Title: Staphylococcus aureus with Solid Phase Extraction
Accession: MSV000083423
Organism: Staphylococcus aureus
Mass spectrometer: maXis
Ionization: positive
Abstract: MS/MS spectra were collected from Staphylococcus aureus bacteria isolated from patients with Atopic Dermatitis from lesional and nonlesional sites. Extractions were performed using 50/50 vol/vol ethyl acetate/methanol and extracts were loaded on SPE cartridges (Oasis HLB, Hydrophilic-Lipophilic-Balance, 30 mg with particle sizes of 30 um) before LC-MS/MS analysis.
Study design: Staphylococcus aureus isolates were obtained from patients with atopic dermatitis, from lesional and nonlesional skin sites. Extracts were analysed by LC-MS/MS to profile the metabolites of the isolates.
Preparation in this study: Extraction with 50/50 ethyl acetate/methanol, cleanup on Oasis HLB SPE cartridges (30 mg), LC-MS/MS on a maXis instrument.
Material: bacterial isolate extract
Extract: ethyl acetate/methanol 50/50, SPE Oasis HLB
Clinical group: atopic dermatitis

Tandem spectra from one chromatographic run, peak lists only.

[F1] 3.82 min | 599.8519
134.064 6
195.071 10
197.124 6
230.111 10
245.131 14
273.152 5
279.164 6
296.203 10
303.123 6
331.157 8
360.203 5
376.230 11
397.242 8
428.274 6
473.274 100
474.280 30
528.260 6
572.345 15

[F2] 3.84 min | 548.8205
115.958 25
165.940 16
167.076 15
185.078 14
217.133 22
226.116 22
229.923 18
232.930 14
248.180 19
280.184 19
282.143 14
360.192 21
376.237 14
408.192 29
422.234 16
473.277 100
474.272 21
525.296 20

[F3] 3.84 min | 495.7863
84.043 19
132.111 18
169.132 75
171.083 20
171.114 42
197.130 61
199.107 100
251.118 18
292.161 19
318.182 18
325.194 17
336.168 19
381.140 20
395.247 26
433.235 37
435.243 27
461.213 18
490.292 27

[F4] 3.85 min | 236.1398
234.081 10
236.140 100

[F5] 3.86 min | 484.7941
86.094 40
120.080 11
132.101 100
171.111 10
197.126 16
199.107 19
279.176 20
280.164 9
297.182 11
298.178 22
345.710 16
346.205 14
376.226 11
397.241 44
419.252 9
468.316 9
473.274 70
474.278 19

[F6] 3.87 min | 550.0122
115.961 100
170.854 58
177.107 48
222.122 71
255.121 50
258.027 63
283.105 47
364.198 56
371.969 49
420.146 66
447.885 62
454.930 57
465.334 56
473.276 58
496.748 46
505.239 54
506.963 61
542.727 50

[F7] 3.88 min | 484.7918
86.096 50
132.097 62
171.108 40
198.133 39
199.094 29
202.128 33
217.142 30
260.144 32
279.169 79
280.174 55
296.199 51
297.200 35
299.181 33
342.179 38
376.215 43
395.239 38
473.265 100
474.286 44

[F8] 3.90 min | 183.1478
88.931 24
141.863 7
141.932 10
156.139 40
159.972 30
160.210 12
177.937 14
177.958 14
177.976 16
179.985 16
183.146 100

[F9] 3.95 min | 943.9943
187.100 6
200.143 7
245.116 8
254.143 7
289.173 6
308.199 6
341.178 11
409.244 5
414.032 7
600.357 5
619.326 5
662.323 7
677.964 5
802.662 9
879.008 5
931.646 7
939.418 5
943.987 100

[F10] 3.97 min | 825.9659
155.066 10
217.122 9
238.829 10
335.898 10
361.188 16
417.176 11
425.216 10
448.178 10
469.924 15
500.707 9
511.736 10
515.157 10
581.935 13
593.303 9
621.233 11
694.951 9
789.977 10
825.973 100

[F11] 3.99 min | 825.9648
173.088 36
263.137 15
263.906 25
299.930 12
337.895 15
342.227 12
391.157 18
473.213 15
478.969 21
558.849 12
574.200 19
581.935 23
583.802 17
657.369 19
693.955 14
808.939 15
823.009 13
825.958 100

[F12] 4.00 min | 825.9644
113.052 10
173.127 12
233.161 12
242.833 12
261.890 14
303.042 11
337.904 11
378.902 10
399.999 11
449.902 13
581.902 17
582.901 14
608.726 14
693.935 18
821.923 14
823.380 11
823.432 12
825.965 100

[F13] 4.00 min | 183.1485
101.949 16
148.972 22
154.121 5
156.141 64
160.954 11
177.989 18
183.149 100

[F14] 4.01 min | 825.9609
173.081 15
186.079 11
243.894 12
245.897 13
247.150 18
263.890 16
264.878 15
275.930 11
358.882 17
499.219 13
581.950 11
592.306 12
679.337 14
693.950 16
695.912 13
696.932 15
783.872 13
825.963 100

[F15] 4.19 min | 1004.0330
191.086 14
239.088 15
254.055 13
334.071 15
337.145 8
368.155 9
370.054 8
778.957 11
798.933 9
824.354 12
884.083 11
908.954 8
911.774 20
913.498 10
921.999 9
943.990 100
944.995 11
960.518 9

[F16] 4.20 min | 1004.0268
248.960 10
259.055 13
386.875 9
414.834 11
453.249 10
461.863 10
471.903 8
562.081 12
594.355 8
623.003 7
677.318 7
763.260 7
789.985 7
936.879 9
943.994 100
944.957 9
944.994 8
981.984 8

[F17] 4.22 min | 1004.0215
203.090 10
338.198 10
344.173 8
381.154 8
430.236 10
435.174 9
473.282 8
508.694 9
517.314 7
521.750 7
700.450 13
903.001 10
943.841 7
943.868 7
944.001 100
944.920 9
944.996 25
989.972 7

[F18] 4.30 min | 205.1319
138.130 88
165.129 66
165.148 100
178.107 45

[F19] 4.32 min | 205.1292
159.110 15
178.119 12
183.139 9
205.133 100

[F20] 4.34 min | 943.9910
257.921 18
308.193 7
330.032 11
344.167 2
426.256 8
452.466 12
454.824 3
595.833 8
721.139 8
722.737 10
943.988 100

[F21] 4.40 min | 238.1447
178.118 28
179.122 4
180.136 7
233.074 9
238.142 100

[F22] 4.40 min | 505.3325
229.161 7
314.940 7
361.025 5
369.063 6
409.918 12
447.299 9
505.332 100

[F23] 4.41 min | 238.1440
174.015 9
178.122 38
179.127 31
191.069 7
198.026 2
238.142 100

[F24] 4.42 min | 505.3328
246.171 12
269.042 4
320.186 17
341.029 14
358.805 10
447.142 8
453.475 17
464.928 11
505.329 100

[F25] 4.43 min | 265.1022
193.078 17
207.095 14
240.880 17
241.030 13
252.093 14
265.099 100

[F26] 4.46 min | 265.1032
171.112 8
193.089 17
206.142 8
222.982 6
241.107 12
247.121 17
247.248 15
249.215 12
265.105 100

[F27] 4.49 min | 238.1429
95.086 14
178.128 45
178.781 3
200.001 12
230.820 9
238.142 100

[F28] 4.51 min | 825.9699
159.085 16
217.108 11
247.891 11
263.900 18
266.871 9
335.895 9
356.890 9
360.899 9
449.912 10
533.637 12
559.897 15
569.984 12
579.906 13
581.949 11
665.328 11
675.994 9
748.753 10
825.973 100

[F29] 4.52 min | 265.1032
129.894 13
169.096 10
265.103 100

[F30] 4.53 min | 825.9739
174.080 10
226.955 11
245.891 15
247.895 15
263.912 11
313.271 11
321.935 11
357.912 19
359.907 15
451.921 11
459.277 11
469.923 15
473.292 10
563.962 10
581.956 10
583.909 15
711.984 13
825.969 100

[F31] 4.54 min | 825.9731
155.008 13
183.065 11
199.098 12
225.065 12
237.961 12
245.110 10
245.934 10
264.878 13
337.890 11
341.898 18
360.198 11
383.179 11
429.888 11
435.001 13
469.916 13
622.030 13
822.028 12
825.962 100

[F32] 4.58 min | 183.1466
95.037 11
141.943 5
142.979 19
143.972 17
156.135 100
159.971 76
161.967 21
177.970 40
183.148 76

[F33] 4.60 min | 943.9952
351.819 5
407.045 15
439.359 6
453.204 4
476.196 4
476.826 6
498.943 7
539.178 9
551.091 4
573.446 3
705.542 2
773.652 5
782.954 6
808.946 6
863.732 3
941.461 5
943.986 100

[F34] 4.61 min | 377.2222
320.089 7
330.993 16
333.252 7
337.176 5
377.219 100

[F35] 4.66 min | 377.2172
225.791 50
311.949 71
330.900 100
361.244 98

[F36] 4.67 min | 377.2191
320.278 5
331.208 20
336.975 14
337.008 10
364.004 18
366.011 18
375.157 13
377.222 100

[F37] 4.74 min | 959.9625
257.137 84
320.192 84
328.931 59
340.188 71
377.207 86
377.894 70
394.821 89
493.133 68
563.234 84
580.678 66
601.940 88
602.769 61
646.761 68
653.755 64
760.974 89
790.979 59
891.894 100
914.977 57

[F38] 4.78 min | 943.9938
324.833 14
386.208 8
438.333 5
480.962 17
605.136 8
664.840 8
715.305 6
734.339 8
805.965 7
812.386 13
942.443 7
943.982 100

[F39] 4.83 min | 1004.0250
171.151 15
227.181 10
245.002 9
248.151 11
427.168 11
435.250 9
469.322 9
523.214 15
566.125 9
590.007 9
644.000 10
717.878 13
766.915 9
920.507 15
942.966 11
944.000 100
944.980 27
949.728 9

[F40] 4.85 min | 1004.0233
281.195 8
337.220 9
481.193 18
582.950 8
610.262 13
621.227 9
765.648 8
922.019 15
944.000 100
944.942 5
944.982 6
945.023 10
958.235 9
968.035 7
1001.014 7

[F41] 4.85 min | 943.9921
182.041 8
269.101 11
319.137 9
337.022 9
375.002 8
520.968 6
657.929 9
717.381 7
856.319 6
868.418 8
878.525 9
902.009 5
944.002 100

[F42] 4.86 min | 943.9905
224.934 10
339.126 10
370.814 9
408.093 7
498.748 7
512.288 8
517.305 7
561.143 9
608.259 11
657.957 5
667.915 3
722.950 4
785.124 5
815.020 6
882.046 5
901.053 4
943.997 100

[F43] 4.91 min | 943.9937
141.055 12
245.174 17
257.114 15
306.137 17
306.161 13
334.970 11
360.962 7
421.340 7
422.355 10
439.325 11
441.357 11
657.269 7
729.125 8
857.295 9
877.929 15
895.669 10
942.053 6
943.996 100

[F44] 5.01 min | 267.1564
125.130 5
155.035 10
182.043 4
205.131 10
227.034 4
267.155 100

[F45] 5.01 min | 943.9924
164.918 9
230.113 16
240.981 14
269.166 20
369.215 18
422.847 18
427.180 16
505.173 14
584.661 18
665.146 7
698.812 14
774.028 15
804.888 7
834.959 18
860.206 14
895.167 14
923.108 15
943.998 100

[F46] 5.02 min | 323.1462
249.115 48
251.130 89
252.136 100
267.161 66
277.146 76
278.991 59

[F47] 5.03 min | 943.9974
292.855 75
327.144 43
328.834 57
461.189 56
486.895 73
530.879 87
540.999 59
609.317 67
642.718 38
651.991 37
679.990 27
750.022 83
752.081 100
901.043 59
925.981 17

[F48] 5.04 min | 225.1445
200.973 12
213.981 13
225.148 100

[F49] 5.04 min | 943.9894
155.075 13
317.102 10
367.167 9
368.993 16
457.215 8
468.993 13
494.691 13
520.558 8
561.367 3
640.067 9
844.864 9
944.000 100

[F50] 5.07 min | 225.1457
159.971 15
184.063 18
189.164 6
220.047 25
225.145 100

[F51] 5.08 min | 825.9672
225.936 23
229.108 21
236.961 15
247.003 29
247.890 16
265.881 26
319.935 18
342.922 13
359.907 12
411.950 25
447.928 17
469.910 12
556.968 12
579.790 13
581.866 13
780.089 14
784.044 14
825.969 100

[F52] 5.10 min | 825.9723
180.937 11
248.910 15
254.969 14
258.974 17
260.924 13
281.077 12
321.021 12
321.909 11
355.918 21
357.901 15
358.871 12
363.948 12
471.902 11
585.022 13
677.997 12
688.968 19
822.032 15
825.964 100

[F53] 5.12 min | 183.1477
82.024 24
101.953 19
113.972 21
156.139 100
157.145 21
159.968 46
177.964 15

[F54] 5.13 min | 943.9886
164.924 8
292.940 7
356.111 9
389.032 9
430.228 7
499.936 9
520.919 6
688.628 3
712.688 8
732.076 10
758.894 7
762.742 8
777.016 8
832.618 7
845.128 5
881.222 5
904.786 5
943.992 100

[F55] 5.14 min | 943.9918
341.043 16
466.928 7
501.032 7
509.107 13
527.117 7
534.050 10
569.004 11
663.634 14
869.055 5
930.433 7
943.996 100

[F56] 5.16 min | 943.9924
162.016 5
215.135 7
362.832 6
391.855 4
480.998 9
579.110 5
736.932 4
772.513 3
799.975 5
837.018 5
852.385 4
943.990 100

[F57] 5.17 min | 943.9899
175.963 12
338.987 18
380.836 15
539.160 15
545.199 9
563.640 14
626.881 11
677.966 17
800.031 14
851.652 11
860.881 21
925.059 11
943.992 100

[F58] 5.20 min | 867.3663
159.011 3
227.969 2
275.035 2
371.026 2
437.191 3
451.204 3
453.166 100
453.847 2
453.905 2
454.168 36
455.171 25
455.267 2
456.187 1
471.171 1
660.205 2
707.010 1
829.815 1
864.376 2

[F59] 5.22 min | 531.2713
91.054 7
119.085 100
120.083 10
133.064 26
134.074 5
203.094 6
238.169 6
259.099 5
263.129 28
264.130 8
277.112 5
279.100 8
397.209 10
437.198 5
454.201 7
473.188 6
529.207 6
531.270 24

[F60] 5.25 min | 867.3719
274.924 3
451.297 3
453.165 100
453.842 4
454.169 28
455.169 12
456.158 4
456.745 2
457.212 4
457.966 2
471.256 5
559.102 2
768.964 3
775.031 2
782.921 2
826.713 1

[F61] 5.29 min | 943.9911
155.066 5
274.085 9
339.220 8
378.867 12
405.741 4
422.833 8
493.811 7
622.041 5
625.731 5
686.709 6
717.234 7
871.356 5
876.753 6
892.281 7
942.070 5
943.999 100

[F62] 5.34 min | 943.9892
306.849 20
373.780 17
430.993 16
454.918 15
463.303 15
557.851 28
628.003 19
631.066 17
632.286 10
673.357 19
693.788 12
737.302 15
881.211 21
943.988 100

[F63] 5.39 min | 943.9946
327.145 9
371.087 8
375.787 5
412.854 5
438.777 3
474.019 7
476.115 4
539.842 5
672.028 6
727.639 4
873.110 3
884.015 6
900.846 5
901.998 4
906.265 4
910.883 3
941.063 4
943.990 100

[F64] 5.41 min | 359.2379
359.095 14
359.124 15
359.234 100

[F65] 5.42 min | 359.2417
107.073 12
254.168 10
316.082 7
320.214 4
322.211 8
338.019 8
357.132 8
357.187 9
359.239 100

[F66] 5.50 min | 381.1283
259.083 4
281.183 5
306.930 4
331.214 12
379.176 5
381.129 100

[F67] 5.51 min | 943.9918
144.988 55
224.097 62
269.101 40
335.150 34
388.914 80
405.088 62
429.878 100
437.190 62
565.970 51
663.593 54
711.061 17
720.938 66
747.370 85
822.138 65
832.769 58
844.969 49
883.334 46
884.829 74

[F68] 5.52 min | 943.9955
173.073 10
211.001 8
211.109 9
281.138 8
468.851 6
599.131 6
727.047 5
743.827 4
805.996 3
940.288 6
943.992 100

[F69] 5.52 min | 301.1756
186.908 12
247.246 14
297.101 5
301.173 100

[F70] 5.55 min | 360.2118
178.971 6
276.069 6
279.028 11
301.176 100
302.148 4
302.183 19
303.136 3
317.149 4
320.078 6
323.153 4
353.157 5

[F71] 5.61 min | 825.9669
236.959 14
245.938 22
253.898 15
262.882 13
265.077 18
272.931 15
337.891 28
340.932 16
407.055 14
423.176 13
433.890 18
471.936 17
561.910 29
602.960 14
693.968 22
805.065 16
822.004 16
825.956 100

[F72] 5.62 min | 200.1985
155.132 100
177.950 98

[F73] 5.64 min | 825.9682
265.875 14
285.109 14
321.914 21
335.895 19
338.910 15
358.884 18
446.917 19
471.022 22
473.111 19
542.949 15
561.005 18
561.942 15
582.919 18
679.047 14
693.953 40
696.961 16
820.079 25
825.963 100

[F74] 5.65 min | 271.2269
111.111 24
123.115 100
137.133 67
207.201 33
225.211 64
237.183 34
271.226 21
